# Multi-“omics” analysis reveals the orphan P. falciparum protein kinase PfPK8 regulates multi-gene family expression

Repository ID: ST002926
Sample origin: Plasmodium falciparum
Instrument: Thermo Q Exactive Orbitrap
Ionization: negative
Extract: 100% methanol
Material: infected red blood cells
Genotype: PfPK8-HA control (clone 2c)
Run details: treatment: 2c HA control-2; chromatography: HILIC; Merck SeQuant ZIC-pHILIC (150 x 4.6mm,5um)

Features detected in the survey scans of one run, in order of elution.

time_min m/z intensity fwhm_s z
26.88 320.844 1.4e5 45 -
26.88 677.643 5.4e4 9 -
26.89 156.939 1.3e5 27 -
26.89 743.599 5.8e4 3 -
26.91 116.967 4.4e5 7 -
26.91 116.948 2.9e5 16 -
26.91 112.994 1.9e5 15 -
26.91 130.975 1.6e5 25 -
26.91 160.932 1.5e5 17 -
26.91 95.985 1.4e5 15 -
26.91 200.921 8.4e4 16 -
26.91 814.554 8.2e4 20 -
26.91 836.600 7.8e4 17 -
26.91 154.929 7.5e4 16 -
26.91 678.641 6.3e4 12 -
26.91 278.852 6.2e4 17 -
26.91 437.777 6.1e4 17 -
26.91 239.863 5.8e4 12 -
26.91 244.911 5.7e4 11 -
26.91 154.910 5.5e4 6 -
26.91 645.642 5.4e4 13 -
26.91 296.824 5.2e4 11 -
26.91 168.952 4.8e4 11 -
26.92 139.976 2.3e5 18 -
26.92 112.978 2.2e5 17 -
26.92 112.994 1.8e5 15 -
26.92 236.893 1.4e5 6 -
26.92 524.708 1.1e5 18 -
26.92 774.600 9.6e4 16 1
26.92 154.902 9.5e4 11 -
26.92 172.917 9.1e4 67 -
26.92 154.932 7.2e4 8 -
26.92 725.621 7.1e4 14 -
26.92 282.867 6.0e4 10 -
26.92 656.665 5.4e4 18 -
26.92 790.510 5.0e4 15 -
26.94 674.643 3.1e5 20 1
26.94 574.686 3.0e5 18 -
26.94 276.854 2.6e5 30 -
26.94 612.642 2.5e5 17 -
26.94 432.738 2.5e5 14 -
26.94 300.860 2.4e5 16 -
26.94 712.599 1.8e5 17 1
26.94 576.684 1.7e5 16 -
26.94 614.640 1.6e5 16 -
26.94 650.598 1.6e5 17 -
26.94 392.784 1.1e5 17 -
26.94 738.642 9.8e4 13 -
26.94 594.664 8.9e4 5 -
26.94 624.666 8.6e4 16 -
26.94 876.555 7.3e4 13 -
26.94 888.467 6.2e4 18 -
26.94 693.622 5.0e4 16 -
26.94 663.621 4.9e4 14 -
26.94 740.641 4.9e4 7 -
26.94 796.580 4.7e4 10 -
26.94 354.827 4.7e4 7 -
26.96 474.729 4.3e5 17 -
26.96 636.688 3.0e5 16 1
26.96 476.727 2.1e5 14 -
26.96 400.816 2.0e5 13 -
26.96 240.857 1.8e5 13 -
26.96 736.644 1.8e5 14 -
26.96 498.773 1.8e5 14 -
26.96 360.862 1.4e5 15 -
26.96 256.870 1.3e5 11 -
26.96 242.895 1.3e5 15 -
26.96 598.732 1.2e5 11 -
26.96 652.595 1.1e5 17 -
26.96 625.664 1.1e5 16 1
26.96 121.041 9.4e4 120 -
26.96 500.773 8.1e4 11 -
26.96 852.510 7.5e4 19 -
26.96 505.730 7.4e4 18 -
26.96 593.664 7.3e4 8 -
26.96 506.729 7.1e4 12 1
26.96 752.553 7.0e4 17 -
26.96 185.112 7.0e4 112 -
26.96 600.730 6.9e4 12 -
26.96 487.752 6.4e4 8 -
26.96 655.666 5.9e4 13 -
26.96 456.752 5.4e4 8 -
26.96 912.511 5.4e4 6 -
26.96 394.782 5.3e4 11 -
26.96 146.953 4.7e4 8 -
26.97 172.926 4.1e5 18 -
26.97 238.877 1.3e5 8 -
26.97 750.554 1.0e5 20 -
26.97 320.823 9.7e4 12 -
26.97 112.997 8.9e4 13 -
26.97 605.687 7.5e4 9 -
26.97 555.708 7.2e4 16 -
26.97 340.814 7.0e4 14 -
26.97 160.927 6.7e4 18 -
26.97 838.599 6.4e4 19 -
26.97 698.687 5.9e4 5 -
26.97 516.682 5.8e4 9 -
26.97 788.511 5.3e4 12 -
26.97 706.643 5.0e4 8 -
26.97 434.737 4.9e4 13 -
26.97 854.509 4.9e4 5 -
26.97 570.651 4.9e4 13 -
26.97 825.575 4.7e4 5 -
26.99 182.910 2.9e5 13 -
26.99 236.886 1.6e5 15 -
26.99 98.949 1.2e5 14 -
26.99 850.510 8.7e4 18 -
26.99 556.707 8.3e4 13 1
26.99 174.924 8.0e4 15 -
26.99 212.942 7.1e4 15 -
26.99 890.468 6.5e4 16 -
26.99 198.925 6.4e4 8 -
26.99 486.752 5.9e4 11 -
26.99 874.555 5.7e4 15 1
26.99 724.622 5.2e4 14 -
26.99 914.509 5.0e4 8 -
27.01 117.963 2.8e5 19 -
27.01 776.597 1.1e5 11 -
27.01 568.652 1.1e5 12 -
27.01 160.938 1.0e5 11 -
27.01 199.909 9.7e4 18 -
27.01 102.963 8.3e4 17 -
27.01 134.970 8.3e4 26 -
27.01 812.556 7.6e4 20 -
27.01 378.770 7.3e4 13 -
27.01 606.686 6.9e4 18 1
27.01 475.731 6.0e4 9 -
27.01 238.885 5.6e4 14 -
27.01 643.643 5.3e4 13 -
27.02 575.686 1.1e5 19 -
27.02 525.707 8.6e4 21 -
27.02 644.643 7.2e4 7 -
27.02 117.019 5.7e4 5 -
27.02 131.035 5.1e4 4 -
27.04 112.993 2.1e5 10 -
27.06 160.970 6.4e4 15 -
27.08 526.706 4.9e4 10 -
27.09 116.972 8.6e4 20 -
27.11 696.623 5.3e4 15 -
27.27 420.801 9.4e4 16 -
27.29 520.758 5.4e4 15 -
27.29 480.737 5.1e4 14 -
27.32 398.792 5.2e4 14 -
27.32 580.689 4.9e4 12 -
27.34 112.979 1.2e5 16 -
27.40 260.880 1.4e5 30 -
27.40 342.825 1.0e5 20 -
27.40 238.888 6.4e4 35 -
27.40 360.825 5.1e4 28 1
27.42 278.878 7.5e4 30 1
27.44 90.971 8.0e4 6 -
27.49 112.994 1.9e5 7 -
27.49 326.851 6.9e4 30 -
27.55 262.904 6.9e4 28 -
27.57 244.906 9.4e4 29 -
27.61 89.024 2.1e5 14 -
27.63 222.912 6.3e4 29 -
27.64 204.913 2.7e5 34 -
27.66 140.966 7.7e4 25 1
27.66 180.958 6.1e4 24 -
27.68 344.850 5.2e4 27 1
27.72 89.024 2.1e5 9 -
27.72 90.971 9.5e4 22 -
27.72 122.968 8.2e4 46 -
27.72 156.943 5.4e4 20 -
27.72 112.998 5.3e4 15 -
27.74 188.939 7.5e4 26 -
27.76 184.968 7.4e4 29 -
27.78 140.978 6.3e4 29 -
27.80 164.035 1.0e5 57 -
27.85 221.082 2.7e5 17 1
27.85 98.967 7.8e4 12 -
27.87 236.106 2.1e5 11 1
27.87 220.147 8.0e4 11 -
27.87 207.139 5.9e4 12 -
27.87 242.176 5.8e4 10 -
27.88 89.024 2.7e5 7 -
27.88 164.021 8.6e4 11 -
27.88 162.940 5.5e4 9 -
27.88 101.981 5.4e4 10 -
27.88 158.127 5.3e4 13 -
27.90 146.966 4.6e5 9 -
27.90 216.981 1.7e5 13 1
27.90 107.987 1.3e5 16 -
27.90 356.172 1.0e5 9 1
27.92 112.992 1.5e5 54 -
27.92 215.165 6.2e4 18 -
27.92 171.984 6.0e4 15 -
27.94 137.024 8.9e4 23 -
27.94 432.246 5.7e4 11 -
27.96 181.072 1.8e5 16 -
27.96 94.993 7.8e4 10 -
27.96 113.036 4.9e4 24 -
27.97 151.040 8.5e4 16 -
27.97 101.024 8.4e4 108 -
27.97 193.072 4.7e4 60 -
27.99 91.040 5.6e4 105 -
28.01 96.970 2.9e5 31 -
28.01 98.025 5.6e4 23 -
28.02 95.980 7.3e4 13 -
